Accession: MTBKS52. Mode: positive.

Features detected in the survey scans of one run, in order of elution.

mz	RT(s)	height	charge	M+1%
101.014	796	8.4e0	-	-
125.977	796	1.0e1	-	-
160.989	796	4.1e0	-	-
271.598	797	6.1e0	-	-
167.986	797	5.1e0	-	-
449.276	797	5.1e0	-	-
144.989	797	1.3e1	-	-
163.989	797	6.1e0	-	-
509.296	798	1.1e1	-	-
114.024	798	8.5e0	-	-
101.969	798	7.1e0	-	-
186.988	799	2.8e1	-	-
137.965	799	1.4e1	-	-
284.912	799	1.1e1	-	-
243.894	799	2.7e1	-	-
448.276	799	2.0e1	-	-
100.015	799	1.6e1	-	-
304.979	799	9.5e0	-	-
274.870	799	4.1e0	-	-
142.992	800	1.6e1	-	-
271.098	800	1.5e1	-	-
102.099	800	9.1e0	-	-
178.989	800	8.1e0	-	-
514.311	800	5.1e0	-	-
270.108	800	2.7e1	-	-
417.247	801	1.8e1	-	-
223.996	801	2.3e1	-	-
538.221	801	6.1e0	-	-
101.073	802	1.7e1	-	-
153.966	802	6.6e0	-	-
100.958	803	4.5e0	-	-
505.263	803	3.4e1	-	-
145.965	803	1.7e1	-	-
338.277	803	9.1e0	-	-
102.094	803	7.1e0	-	-
110.024	804	2.4e1	-	-
100.016	804	1.7e1	-	-
313.917	804	1.2e1	-	-
337.287	805	3.1e1	-	-
290.621	805	2.1e1	-	-
391.291	805	9.1e0	-	-
580.212	805	7.8e0	-	-
111.122	805	6.4e0	-	-
179.001	805	1.0e1	-	-
491.303	805	8.1e0	-	-
300.986	806	1.3e1	-	-
182.967	806	2.9e1	-	-
102.099	806	1.1e1	-	-
160.987	806	4.1e0	-	-
526.442	807	8.1e0	-	-
224.995	807	6.1e0	-	-
186.984	808	2.8e1	-	-
101.077	808	1.7e1	-	-
541.202	808	2.2e1	-	-
284.916	808	1.4e1	-	-
109.524	808	4.1e0	-	-
340.376	809	5.1e0	-	-
158.971	809	1.6e1	-	-
201.014	809	6.1e0	-	-
142.992	810	1.5e1	-	-
117.963	810	1.4e1	-	-
578.209	810	1.0e1	-	-
115.971	810	3.0e1	-	-
112.523	812	3.0e1	-	-
154.976	812	1.7e1	-	-
542.211	812	8.1e0	-	-
286.913	812	8.1e0	-	-
140.960	812	7.1e0	-	-
302.986	813	2.1e1	-	-
263.240	813	6.1e0	-	-
102.095	814	1.3e1	-	-
117.968	814	1.2e1	-	-
112.972	814	5.1e0	-	-
448.273	815	1.9e1	-	-
101.012	815	1.2e1	-	-
137.973	816	1.1e1	-	-
124.963	816	5.1e0	-	-
141.003	816	3.8e1	-	-
302.985	816	2.9e1	-	-
337.283	816	1.7e1	-	-
142.991	816	1.6e1	-	-
300.980	817	1.0e1	-	-
115.970	817	3.3e1	-	-
290.617	817	1.6e1	-	-
491.287	817	1.5e1	-	-
100.012	818	1.8e1	-	-
128.955	818	9.1e0	-	-
101.074	818	2.3e1	-	-
127.979	818	4.1e0	-	-
541.195	819	2.1e1	-	-
795.551	819	5.1e0	-	-
114.019	819	9.1e0	-	-
110.524	819	4.1e0	-	-
141.000	820	3.2e1	-	-
271.104	820	1.1e1	-	-
140.954	820	1.2e1	-	-
102.091	821	6.1e0	-	-
141.991	822	3.5e1	-	-
483.279	822	2.5e1	-	-
142.999	822	1.5e1	-	-
304.982	822	8.7e0	-	-
834.607	822	8.1e0	-	-
556.437	822	6.1e0	-	-
101.077	822	2.2e1	-	-
270.108	822	2.0e1	-	-
146.984	822	7.1e0	-	-
241.899	823	2.5e1	-	-
302.991	823	1.6e1	-	-
100.017	824	1.7e1	-	-
101.012	824	8.1e0	-	-
448.258	824	9.1e0	-	-
112.522	825	3.8e1	-	-
110.021	825	2.1e1	-	-
113.518	825	7.1e0	-	-
284.921	826	2.0e1	-	-
117.966	826	1.5e1	-	-
102.128	826	8.6e0	-	-
751.534	826	7.1e0	-	-
111.919	826	5.1e0	-	-
243.890	826	3.7e1	1	27
101.968	826	7.1e0	-	-
182.972	827	4.3e1	-	-
141.000	827	4.0e1	-	-
417.247	827	1.5e1	-	-
795.552	828	7.1e0	-	-
103.962	828	5.1e0	-	-
707.492	828	7.1e0	-	-
128.957	829	6.1e0	-	-
241.891	829	2.3e1	-	-
746.600	829	1.0e1	-	-
167.997	829	6.1e0	-	-
109.972	829	5.1e0	-	-
524.374	830	6.1e0	-	-
113.523	830	7.0e0	-	-
113.972	831	2.5e1	-	-
144.988	831	1.4e1	-	-
243.895	831	4.1e1	-	-
186.991	831	2.7e1	-	-
165.999	831	1.6e1	-	-
140.964	831	1.2e1	-	-
747.585	831	6.1e0	-	-
101.077	832	1.5e1	-	-
702.524	832	1.2e1	-	-
131.535	833	5.5e0	-	-
751.526	833	1.2e1	-	-
447.267	833	6.5e0	-	-
165.995	834	2.0e1	-	-
101.963	834	7.1e0	-	-
159.968	834	4.1e0	-	-
137.976	835	9.6e0	-	-
103.964	835	5.2e0	-	-
658.530	835	1.4e1	-	-
140.958	835	1.0e1	-	-
153.962	835	9.1e0	-	-
584.519	835	5.1e0	-	-
243.894	836	3.8e1	-	-
313.908	836	1.5e1	-	-
614.491	836	1.5e1	-	-
570.467	836	1.4e1	-	-
156.995	836	1.4e1	-	-
286.920	836	1.2e1	-	-
101.013	836	1.0e1	-	-
112.966	836	6.1e0	-	-
619.447	836	5.1e0	-	-
141.963	837	4.1e1	-	-
101.972	837	5.1e0	-	-
149.036	837	6.1e0	-	-
252.878	838	5.7e0	-	-
128.958	838	5.1e0	-	-
102.132	839	9.1e0	-	-
182.968	839	3.9e1	-	-
142.997	839	2.0e1	-	-
598.499	839	5.1e0	-	-
245.890	840	2.4e1	-	-
182.974	840	4.1e1	-	-
155.975	840	5.1e0	-	-
103.957	840	5.1e0	-	-
241.894	841	2.3e1	-	-
138.983	841	1.8e1	-	-
570.451	842	1.4e1	-	-
137.970	842	1.3e1	-	-
140.999	842	4.2e1	-	-
113.020	842	3.1e1	-	-
158.967	843	1.2e1	-	-
144.990	843	1.6e1	-	-
101.013	843	9.7e0	-	-
604.600	843	7.1e0	-	-
186.987	844	3.7e1	-	-
112.969	844	4.1e0	-	-
113.968	845	1.9e1	-	-
223.996	845	3.0e1	-	-
101.510	845	1.7e1	-	-
244.889	845	1.2e1	-	-
117.964	846	1.3e1	-	-
270.102	846	3.9e1	-	-
606.612	846	6.1e0	-	-
166.985	846	5.1e0	-	-
113.021	847	3.4e1	-	-
443.348	847	1.3e1	-	-
746.568	847	1.0e1	-	-
417.256	847	5.1e0	-	-
505.256	848	2.7e1	-	-
592.593	848	7.1e0	-	-
658.520	848	1.4e1	-	-
703.557	848	9.3e0	-	-
114.017	848	7.6e0	-	-
610.673	848	4.1e0	-	-
364.342	849	5.1e0	-	-
483.279	849	2.2e1	-	-
101.076	849	2.0e1	-	-
290.615	849	1.6e1	-	-
576.565	849	7.1e0	-	-
102.096	849	6.1e0	-	-
286.924	850	1.2e1	-	-
531.399	850	8.4e0	-	-
270.105	850	3.9e1	-	-
284.925	850	2.0e1	-	-
271.101	850	1.8e1	-	-
165.999	850	1.8e1	-	-
506.486	850	8.3e0	-	-
339.347	850	4.1e0	-	-
100.015	851	2.2e1	-	-
634.622	851	8.1e0	-	-
537.196	851	1.3e1	-	-
112.522	852	3.7e1	-	-
483.291	852	2.1e1	-	-
188.993	852	7.1e0	-	-
639.148	852	1.4e1	-	-
145.961	853	2.5e1	-	-
115.967	853	2.1e1	-	-
165.996	853	1.7e1	-	-
102.136	853	1.2e1	-	-
312.268	853	8.5e0	-	-
187.991	853	6.1e0	-	-
245.896	853	3.0e1	-	-
284.920	853	2.4e1	-	-
137.966	853	8.1e0	-	-
153.964	853	5.1e0	-	-
110.024	854	2.0e1	-	-
506.472	854	7.1e0	-	-
161.987	854	5.1e0	-	-
113.019	855	3.6e1	-	-
115.971	855	2.3e1	-	-
658.540	855	1.3e1	-	-
619.446	855	9.1e0	-	-
158.971	855	1.3e1	-	-
244.890	856	1.1e1	-	-
101.969	856	7.7e0	-	-
619.609	856	6.6e0	-	-
570.477	856	1.8e1	-	-
467.289	856	1.7e1	-	-
524.531	856	6.1e0	-	-
117.965	857	1.0e1	-	-
102.094	857	1.0e1	-	-
539.205	858	4.0e1	-	-
244.897	858	1.0e1	-	-
566.591	858	9.4e0	-	-
138.984	858	1.6e1	-	-
492.480	858	6.1e0	-	-
505.261	859	4.2e1	-	-
110.022	859	1.6e1	-	-
101.512	859	1.5e1	-	-
186.987	859	3.3e1	-	-
270.606	859	1.2e1	-	-
102.130	860	8.6e0	-	-
662.623	860	6.1e0	-	-
566.602	860	5.1e0	-	-
113.969	860	1.7e1	-	-
314.287	860	1.7e1	-	-
165.995	861	2.1e1	-	-
115.973	861	2.1e1	-	-
422.396	861	1.2e1	-	-
149.031	861	1.2e1	-	-
282.930	861	5.2e0	-	-
244.891	862	9.1e0	-	-
290.619	863	1.2e1	-	-
141.990	864	4.1e1	-	-
541.206	864	3.4e1	-	-
576.562	864	1.1e1	-	-
536.508	864	6.1e0	-	-
302.990	864	2.3e1	-	-
114.020	864	1.1e1	-	-
468.456	864	1.1e1	-	-
538.540	864	8.1e0	-	-
578.195	864	7.1e0	-	-
182.971	865	4.0e1	-	-
467.280	865	2.3e1	-	-
485.302	865	1.7e1	-	-
542.199	865	1.0e1	-	-
540.556	865	9.4e0	-	-
622.657	865	8.1e0	-	-
642.638	865	6.1e0	-	-
100.015	865	1.8e1	-	-
580.585	865	1.2e1	-	-
270.102	866	3.6e1	-	-
101.014	866	1.1e1	-	-
137.967	866	1.0e1	-	-
153.967	866	6.1e0	-	-
186.989	866	3.2e1	-	-
483.282	866	1.4e1	-	-
620.604	866	8.1e0	-	-
660.652	866	5.1e0	-	-
443.347	867	1.4e1	-	-
505.264	868	3.5e1	-	-
467.470	868	5.1e0	-	-
367.184	868	9.1e0	-	-
137.974	868	8.1e0	-	-
101.971	868	7.1e0	-	-
112.523	869	3.7e1	-	-
271.106	869	1.4e1	-	-
270.112	869	2.8e1	-	-
165.993	869	1.3e1	-	-
468.461	869	1.1e1	-	-
448.268	870	2.8e1	-	-
290.614	870	1.0e1	-	-
610.627	870	5.1e0	-	-
568.589	871	1.3e1	-	-
576.531	871	8.1e0	-	-
692.720	871	8.1e0	-	-
509.490	871	5.9e0	-	-
536.530	871	8.1e0	-	-
566.580	871	8.1e0	-	-
354.952	871	6.1e0	-	-
682.157	871	5.1e0	-	-
539.199	872	3.9e1	-	-
186.984	872	2.9e1	-	-
110.025	872	1.3e1	-	-
391.275	872	8.8e0	-	-
223.998	872	3.2e1	-	-
506.487	872	1.2e1	-	-
291.626	872	9.1e0	-	-
578.205	872	9.1e0	-	-
519.476	872	6.1e0	-	-
512.530	872	5.1e0	-	-
125.976	873	7.8e0	-	-
128.956	873	4.1e0	-	-
142.994	874	2.3e1	-	-
144.991	874	1.5e1	-	-
225.003	874	6.1e0	-	-
631.608	874	5.1e0	-	-
314.290	874	2.3e1	-	-
101.512	874	1.3e1	-	-
507.481	874	7.1e0	-	-
579.610	874	6.1e0	-	-
505.271	875	2.9e1	-	-
302.986	875	2.3e1	-	-
100.018	875	1.9e1	-	-
550.543	875	1.6e1	-	-
543.204	875	1.5e1	-	-
927.258	875	8.1e0	-	-
518.501	875	7.1e0	-	-
314.283	875	1.8e1	-	-
102.131	875	1.0e1	-	-
100.958	875	8.6e0	-	-
588.570	875	8.1e0	-	-
541.210	876	2.8e1	-	-
256.274	876	3.5e1	-	-
442.446	876	5.1e0	-	-
663.487	876	4.1e0	-	-
270.102	877	2.6e1	-	-
311.264	877	3.7e1	-	-
101.018	877	9.1e0	-	-
304.981	877	7.1e0	-	-
498.520	877	7.1e0	-	-
646.625	878	7.1e0	-	-
539.199	878	3.8e1	-	-
182.192	878	1.0e1	-	-
563.538	878	8.1e0	-	-
619.417	878	8.1e0	-	-
110.965	878	7.1e0	-	-
558.502	879	9.1e0	-	-
577.577	879	7.1e0	-	-
676.691	879	5.1e0	-	-
682.388	879	1.5e1	-	-
271.111	879	1.3e1	-	-
538.541	879	1.2e1	-	-
659.310	880	1.8e1	-	-
737.402	880	1.1e1	-	-
654.345	880	3.0e1	-	-
142.997	880	1.9e1	-	-
485.302	880	1.3e1	-	-
496.488	880	1.2e1	-	-
138.976	880	1.1e1	-	-
100.963	880	1.0e1	-	-
113.968	880	8.2e0	-	-
270.107	881	2.7e1	-	-
311.267	881	2.7e1	-	-
520.497	881	2.1e1	-	-
566.571	881	2.0e1	-	-
574.534	881	1.0e1	-	-
582.605	881	8.9e0	-	-
285.920	881	8.1e0	-	-
388.646	881	7.1e0	-	-
714.682	881	5.1e0	-	-
476.433	881	5.1e0	-	-
505.263	882	3.5e1	-	-
494.481	882	1.8e1	-	-
165.995	882	1.8e1	-	-
271.100	882	1.2e1	-	-
467.284	882	2.3e1	-	-
